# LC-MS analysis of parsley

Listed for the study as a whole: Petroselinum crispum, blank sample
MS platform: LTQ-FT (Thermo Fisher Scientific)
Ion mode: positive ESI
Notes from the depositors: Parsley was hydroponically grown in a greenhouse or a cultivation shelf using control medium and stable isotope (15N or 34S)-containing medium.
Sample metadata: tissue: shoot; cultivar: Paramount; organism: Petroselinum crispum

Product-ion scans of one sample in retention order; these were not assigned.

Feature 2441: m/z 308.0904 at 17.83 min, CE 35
strong (>30%): 179.0311
medium (5-30%): 290.0558 233.0726 161.9160
weak (<5%): 291.1090 272.0908 143.8853

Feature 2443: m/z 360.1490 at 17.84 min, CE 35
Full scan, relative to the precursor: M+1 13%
strong (>30%): 342.8516 325.0202 324.2811
medium (5-30%): 342.2508 307.0364 306.3070 288.8501 198.0994 179.9547 162.9718
weak (<5%): 275.8016 258.7454 244.0806 144.9080 127.0191

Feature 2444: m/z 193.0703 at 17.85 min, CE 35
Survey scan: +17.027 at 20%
strong (>30%): 157.0174 146.8222
medium (5-30%): 174.9679 164.8307 129.0086
weak (<5%): 175.9615 163.0668 139.0457

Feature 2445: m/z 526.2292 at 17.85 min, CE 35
strong (>30%): 507.9945 443.1178 403.0538 396.9636 365.2534 364.0839 347.0691 334.3874
medium (5-30%): 502.3239 480.0147 458.5403 392.1398 379.3135 267.2931 244.1056

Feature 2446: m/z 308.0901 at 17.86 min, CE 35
strong (>30%): 178.9714
medium (5-30%): 290.0940 233.0186 161.8999
weak (<5%): 291.0964 144.0417

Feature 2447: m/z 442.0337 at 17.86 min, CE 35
strong (>30%): 424.3637 396.0218 347.0870 308.1444 307.0875
medium (5-30%): 423.0666 411.4834 398.2622 382.2777 368.1086 359.8958 346.1433 344.1700 326.3464 303.0738 300.8702 288.0154 255.1799 240.7973 211.1000 151.9402 130.0862

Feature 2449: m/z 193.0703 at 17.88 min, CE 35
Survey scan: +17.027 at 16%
strong (>30%): 175.0199 156.9363 147.0528
medium (5-30%): 164.9212 163.0013 129.0080
weak (<5%): 176.1030 139.0279 86.9665

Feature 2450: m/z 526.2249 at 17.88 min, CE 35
strong (>30%): 396.9312 391.9905 364.1347 350.0100
medium (5-30%): 509.1498 489.9562 464.9428 428.0567 422.1323 377.4163 365.3823 349.0045 337.0337 320.3116 267.1304 250.9618 244.0523

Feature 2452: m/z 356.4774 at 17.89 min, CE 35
strong (>30%): 338.3961
medium (5-30%): 339.1704 332.8135 321.2877 320.0120 315.0931 310.9388 227.1181 224.0911 194.0907 177.1902 162.0588 117.9562
weak (<5%): 336.2089 312.1307 308.9633 300.8508 293.1716 275.3263 267.1506 239.0551 229.1840

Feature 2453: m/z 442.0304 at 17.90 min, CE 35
strong (>30%): 424.3806 423.2664 410.1100 400.8902 367.7536 307.8665 268.8211
medium (5-30%): 396.2468 382.9803 370.3109 368.7452 362.0805 354.1450 352.3970 349.0900 334.0211 312.8776 289.8102 241.1359 240.1418 235.1239 132.9222

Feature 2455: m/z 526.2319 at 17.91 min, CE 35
strong (>30%): 397.0846 364.0197
medium (5-30%): 508.7369 506.9233 482.2656 465.9744 422.0264 406.9877 392.1674 384.2249 379.1393 365.2559 360.1746 350.2512 346.3673 336.7830 336.1431 333.7559 318.1842 272.1718 243.7691 226.9938

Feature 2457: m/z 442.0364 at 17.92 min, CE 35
strong (>30%): 424.1612 312.9060
medium (5-30%): 422.0997 405.3890 396.3037 388.1451 384.3438 383.1490 369.0280 368.1949 353.1996 352.1454 343.9677 325.6926 315.3391 310.1309 307.0768 292.1055 285.8609 257.2629 244.0962 218.9229

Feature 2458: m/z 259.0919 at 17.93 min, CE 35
strong (>30%): 129.9592
medium (5-30%): 241.0686
weak (<5%): 242.1119 223.2082 218.0601 213.0244 184.9979

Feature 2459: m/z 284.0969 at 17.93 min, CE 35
strong (>30%): 266.0306 265.2802 249.0779 248.2960 247.2686 104.9676
medium (5-30%): 270.1316 255.9459 239.2252 237.9642 236.7731 231.1895 177.0339 163.0121 157.1913 152.1209 134.9550 126.9249 124.0175 121.0627 111.0511 109.1006

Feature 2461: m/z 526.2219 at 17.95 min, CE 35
strong (>30%): 397.1589 392.0099 350.1459 303.9922
medium (5-30%): 507.8683 507.1712 420.8879 376.0759 364.9727 334.0030 306.0799 302.7330 277.0149 253.2550 247.2099

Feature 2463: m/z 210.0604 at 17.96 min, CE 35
strong (>30%): 192.8352
weak (<5%): 174.9797

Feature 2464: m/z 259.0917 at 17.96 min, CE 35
strong (>30%): 129.9621
medium (5-30%): 241.0261
weak (<5%): 217.9112 212.9498 83.9177

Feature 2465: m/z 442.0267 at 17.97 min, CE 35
strong (>30%): 425.1611 401.0755 396.0029 346.2957
medium (5-30%): 424.2821 398.7016 389.2633 383.2639 369.2954 368.0054 337.7224 334.1241 314.9332 312.9681 279.9411 268.9491 267.0016 245.1209

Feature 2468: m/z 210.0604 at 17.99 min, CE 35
strong (>30%): 192.9053
weak (<5%): 175.0020

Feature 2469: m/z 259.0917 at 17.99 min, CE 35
strong (>30%): 129.9035
medium (5-30%): 241.1699

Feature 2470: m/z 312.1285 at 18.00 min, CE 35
strong (>30%): 270.9010 183.1143
medium (5-30%): 295.0593 294.1079 180.9857 165.1367 146.9208 130.0090
weak (<5%): 284.3214 277.0776 276.2458 266.8400 265.9874 249.2079 237.0337

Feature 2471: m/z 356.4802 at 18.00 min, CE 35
strong (>30%): 338.3432
medium (5-30%): 339.2418 333.0589 315.3503 310.6698 293.2153 265.2290 249.1439 227.1347 201.0139 197.2527 193.9817 191.0150 177.0159 152.0114
weak (<5%): 325.8733 273.0925 267.8562 267.1427 266.1218 209.0171 170.0639

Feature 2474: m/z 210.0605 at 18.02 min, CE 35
strong (>30%): 192.8641
medium (5-30%): 174.8819

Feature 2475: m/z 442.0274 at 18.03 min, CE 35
strong (>30%): 424.3176 423.4370 396.2149 379.9669 367.8997 354.0632 334.9145 313.0533 260.1750 215.8404
medium (5-30%): 401.0647 351.3135 312.2352 307.8122 284.9489 280.0986 237.0290

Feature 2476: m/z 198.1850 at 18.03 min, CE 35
strong (>30%): 179.9809 121.0570 113.9050 106.9084 96.9859 94.9793 93.0122 80.9585 68.9549
medium (5-30%): 181.0249 163.0730 156.2010 135.0835 128.1455 125.0999 111.1055 109.0779 100.0644 86.0148 78.9850 71.9676 67.0132

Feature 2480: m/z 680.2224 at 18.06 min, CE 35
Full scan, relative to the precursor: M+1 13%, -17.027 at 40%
strong (>30%): 498.0927 472.4940 364.9784 339.1193 305.2507 298.7162
medium (5-30%): 662.7659 661.2050 644.3392 545.8825 496.7660 452.9883 437.2299 431.0877 376.9663 363.7557 340.6940 322.9716 322.3093 307.1136 281.0128 255.1477

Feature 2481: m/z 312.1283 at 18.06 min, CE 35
strong (>30%): 270.8701 182.9377
medium (5-30%): 295.0778 294.1665 181.0673 165.0124 147.0832 129.9835
weak (<5%): 284.2776 277.2094 267.2165 266.0429 236.9561 165.9475

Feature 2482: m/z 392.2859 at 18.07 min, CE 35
strong (>30%): 150.0087 149.0100
medium (5-30%): 374.3679 362.0294 347.1538 345.9000 331.9449 310.9855 279.9812 278.8605 262.8897 261.0722 229.7834 166.9915
weak (<5%): 356.0989 344.1264 325.8380 301.9401 261.8153 257.9818 234.2088 112.9676

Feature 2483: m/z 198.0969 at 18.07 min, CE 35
strong (>30%): 180.0271 162.9730 121.0586 114.0798 107.0162 100.0359 97.0390 95.0034 92.9888 82.9390 80.9895 68.9442
medium (5-30%): 189.0482 135.0675 128.1108 125.0635 111.0271 85.9625 78.8750 71.8898 70.9367 67.0331

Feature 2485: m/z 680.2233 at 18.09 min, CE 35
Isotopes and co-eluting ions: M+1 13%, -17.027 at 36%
strong (>30%): 662.3355 530.7587 530.1323 498.0344 470.7679 452.9265 364.8276 299.0982 281.0037 211.2065
medium (5-30%): 643.5825 488.9373 472.6630 454.3475 437.3829 377.0004 347.1777 339.3588 314.9016 307.0307 271.0806 255.0387

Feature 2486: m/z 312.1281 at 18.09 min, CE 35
strong (>30%): 270.8995 182.9606
medium (5-30%): 294.2406 182.1511 181.0238 165.1069 147.0277 130.0015
weak (<5%): 295.1034 293.3466 276.2432 268.2236 267.2204 265.8073 237.1135 166.0443 163.9806

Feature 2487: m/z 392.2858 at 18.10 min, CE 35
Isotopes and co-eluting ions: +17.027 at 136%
strong (>30%): 150.0380 148.9506
medium (5-30%): 374.9436 373.8504 355.9485 351.1060 346.0132 327.1644 283.9766 280.0157 279.3090 263.1835 230.0417 168.1128 166.9284
weak (<5%): 346.8023 333.0927 331.9939 329.9716 328.0943 319.3921 290.2336

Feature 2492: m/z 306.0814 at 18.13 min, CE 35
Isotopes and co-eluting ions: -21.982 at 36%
strong (>30%): 129.9344
medium (5-30%): 287.9564
weak (<5%): 289.0898 269.7889 260.1507 259.2363 203.9837 143.9698 143.0724

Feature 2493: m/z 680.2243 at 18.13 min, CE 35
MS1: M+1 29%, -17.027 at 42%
strong (>30%): 662.6246 661.6883 496.8480 472.4193 364.9734 364.2923 339.0187 306.8405 305.2413 299.1664 280.8229
medium (5-30%): 665.2585 650.8273 645.4591 503.9258 473.0877 470.9250 453.7405 352.0099 322.7595 314.8430 288.9140

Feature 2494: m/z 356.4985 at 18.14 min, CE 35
strong (>30%): 338.2893 314.9377
medium (5-30%): 339.2898 310.9210 286.2946 268.2125 267.0692 259.0369 226.9853 221.2431 174.9678 163.0479 150.1118 132.9939 117.9849
weak (<5%): 321.1376 309.8344 263.0435 254.1135 208.9359 176.2182 173.8340

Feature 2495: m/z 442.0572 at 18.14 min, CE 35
strong (>30%): 424.1325 423.3621 396.1263 359.2248
medium (5-30%): 425.2806 405.3789 382.9397 379.9601 367.8054 353.9762 352.3885 350.0598 341.3874 319.2050 313.1072 307.8821 292.9666 271.0320 209.0523 201.0163 174.9079 130.0543

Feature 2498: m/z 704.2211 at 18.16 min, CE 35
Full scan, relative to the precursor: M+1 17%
strong (>30%): 450.9058 364.7673 347.0673 329.0436 303.2932 219.1283
medium (5-30%): 668.1298 650.7409 641.0376 614.9148 577.3262 572.2814 521.0854 514.1747 430.8134 415.0297 379.3939 362.8314 328.1785 322.3561 287.2906 269.1418

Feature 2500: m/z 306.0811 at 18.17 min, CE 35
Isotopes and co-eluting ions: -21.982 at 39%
strong (>30%): 129.9934
medium (5-30%): 288.1337
weak (<5%): 289.0995 287.1960 270.1518 260.1720 176.9606 143.8891

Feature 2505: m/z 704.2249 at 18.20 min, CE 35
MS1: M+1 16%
strong (>30%): 520.7939 364.8205 219.0855
medium (5-30%): 633.1390 533.2330 457.0208 451.0958 430.4634 414.8901 362.0000 347.0641 329.1706 257.0139 240.9706 239.2404
weak (<5%): 484.7861 375.2067 321.6659 317.0544

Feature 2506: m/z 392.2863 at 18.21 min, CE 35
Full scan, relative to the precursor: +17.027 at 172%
strong (>30%): 280.0011 149.9673 148.9518
medium (5-30%): 374.1117 361.9904 346.2057 329.8767 295.8333 278.9006 263.0286 261.7486 230.1918 168.0843 167.0738
weak (<5%): 363.7077 347.9491 347.0120 332.0045 310.8647 301.8226 291.9577 228.2255

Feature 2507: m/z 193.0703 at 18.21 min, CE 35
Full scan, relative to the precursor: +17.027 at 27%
strong (>30%): 177.0717
medium (5-30%): 179.0858 175.9854 175.0144 165.0650 163.1093 147.9359
weak (<5%): 184.9706 166.1059 164.1341 161.0547 151.9548 146.9895 137.9955 134.0162

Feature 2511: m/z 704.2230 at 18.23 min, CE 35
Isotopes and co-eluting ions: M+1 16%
strong (>30%): 520.6305 365.0664 346.9981 218.9278
medium (5-30%): 651.2015 521.4329 510.6664 457.1422 450.9252 415.0632 329.1023 304.9130 287.1234
weak (<5%): 486.9861 484.9104 390.8761 387.2531 381.8005 375.1675 361.8397 240.8772 230.7809

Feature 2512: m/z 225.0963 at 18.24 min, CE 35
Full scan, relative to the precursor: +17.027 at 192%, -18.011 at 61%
strong (>30%): 208.8036 207.0147 183.8298
medium (5-30%): 211.0892 204.1028 197.0967 194.9875 189.0169 180.9223 179.9673 179.0728 169.0290 164.9022 162.9576 147.0540 123.1154 104.9837
weak (<5%): 177.1838 150.8611 127.0451 92.9188 82.8969

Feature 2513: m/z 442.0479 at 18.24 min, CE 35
strong (>30%): 428.0822 424.0033 412.4073 367.9669 352.0450 313.1342 280.1020
medium (5-30%): 406.1875 383.1540 362.1493 344.2843 334.2466 322.1985 302.2643 259.9221 249.1054 245.2528 187.1839 152.9454

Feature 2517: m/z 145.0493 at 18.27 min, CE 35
strong (>30%): 126.8622
medium (5-30%): 98.9258

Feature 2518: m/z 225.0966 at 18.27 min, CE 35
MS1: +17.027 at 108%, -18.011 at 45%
strong (>30%): 209.0980 206.9892
medium (5-30%): 210.9846 208.0617 197.0681 189.1534 183.9650 182.9940 181.2111 179.0876 165.0284 151.1638 147.0313 104.9652
weak (<5%): 180.1273 168.9612 162.8174 138.9827 126.8852 112.9562 100.0381 99.1033

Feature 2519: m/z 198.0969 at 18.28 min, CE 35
strong (>30%): 179.9723 120.9194 111.0357 107.0220 97.0136 94.9860 92.9784 82.9389 81.0258 68.9626
medium (5-30%): 163.0407 156.1779 135.0856 128.0835 125.0021 114.0177 100.0283 85.9801 78.9735 71.9508 71.0563 67.0166

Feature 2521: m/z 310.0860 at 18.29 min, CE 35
strong (>30%): 180.9806
medium (5-30%): 292.0798 235.0276 163.9350
weak (<5%): 293.0256 145.9942 129.9490

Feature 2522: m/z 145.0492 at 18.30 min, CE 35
strong (>30%): 126.9279
medium (5-30%): 98.9724

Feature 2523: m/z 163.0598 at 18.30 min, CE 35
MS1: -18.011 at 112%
strong (>30%): 145.0579 134.9772 116.8967
medium (5-30%): 121.0365 107.0010 102.8522 88.9421
weak (<5%): 126.9469 115.0176 108.9700 104.9816 93.0931

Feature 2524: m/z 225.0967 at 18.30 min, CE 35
strong (>30%): 209.0687 207.0889
medium (5-30%): 211.0141 208.0153 197.0955 189.1092 183.9262 182.8812 178.9770 169.0214 164.8509 151.0347 146.9760 104.9073
weak (<5%): 203.9662 195.1405 181.0778 179.9227 162.8576 132.8825 106.9842 100.0552

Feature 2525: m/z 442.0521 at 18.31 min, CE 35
strong (>30%): 424.1872 400.9150
medium (5-30%): 423.2006 422.3392 396.0639 377.1104 352.1838 343.8758 337.2954 335.8827 322.1026 312.8699 308.1416 302.0982 297.3396 295.0491 264.7562

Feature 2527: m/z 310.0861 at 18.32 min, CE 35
strong (>30%): 180.9645
medium (5-30%): 292.1548 234.9425 163.9976
weak (<5%): 293.1177 145.9732 129.8979

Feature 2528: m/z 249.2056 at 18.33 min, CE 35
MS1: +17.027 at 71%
strong (>30%): 172.9309
medium (5-30%): 230.9996 174.9140 116.9137 114.9318 100.8822
weak (<5%): 221.1074 204.9650 204.0371 202.8866 193.0284 189.1777 122.9999

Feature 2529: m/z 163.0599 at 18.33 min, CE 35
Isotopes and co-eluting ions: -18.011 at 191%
strong (>30%): 144.9838 116.8604
medium (5-30%): 134.8410 126.9109 120.9433 119.9849 106.9883 102.8817 89.0051
weak (<5%): 130.9958 114.9175 90.9684 84.9340

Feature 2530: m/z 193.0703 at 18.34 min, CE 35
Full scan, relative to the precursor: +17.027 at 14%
strong (>30%): 176.9604
medium (5-30%): 176.0520 166.1201 163.1085 148.0041
weak (<5%): 179.0423 165.0518 157.9268 146.9338 138.1029

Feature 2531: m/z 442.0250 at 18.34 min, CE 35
strong (>30%): 424.0929 423.0180 398.3458 359.2059 312.8442
medium (5-30%): 406.8284 406.0027 401.1637 396.1686 363.8084 353.9261 350.8914 337.8930 306.7296 268.8452 226.0351 217.1353 141.9527

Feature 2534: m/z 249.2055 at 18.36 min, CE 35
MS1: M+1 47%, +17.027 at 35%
strong (>30%): 230.9369 172.9243 114.9500
medium (5-30%): 232.0234 203.1617 174.9532 116.9830
weak (<5%): 221.1982 204.1590 193.1042 189.1141 101.0289

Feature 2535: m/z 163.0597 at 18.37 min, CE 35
strong (>30%): 145.0354 116.9781 107.0036
medium (5-30%): 134.9364 126.9977 121.1202 108.9114 102.9818 90.9194 88.8945
weak (<5%): 132.9996 120.0548 115.0381 99.0452 84.9779 61.0304

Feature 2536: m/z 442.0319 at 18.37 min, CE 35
strong (>30%): 423.9574
medium (5-30%): 433.3596 425.0591 407.4203 400.7065 395.9991 395.1789 377.0875 369.9406 359.1614 354.1862 351.7900 350.2559 342.1269 335.8341 326.0334 322.2922 312.9256 265.7698 244.1077 174.9232 133.1414
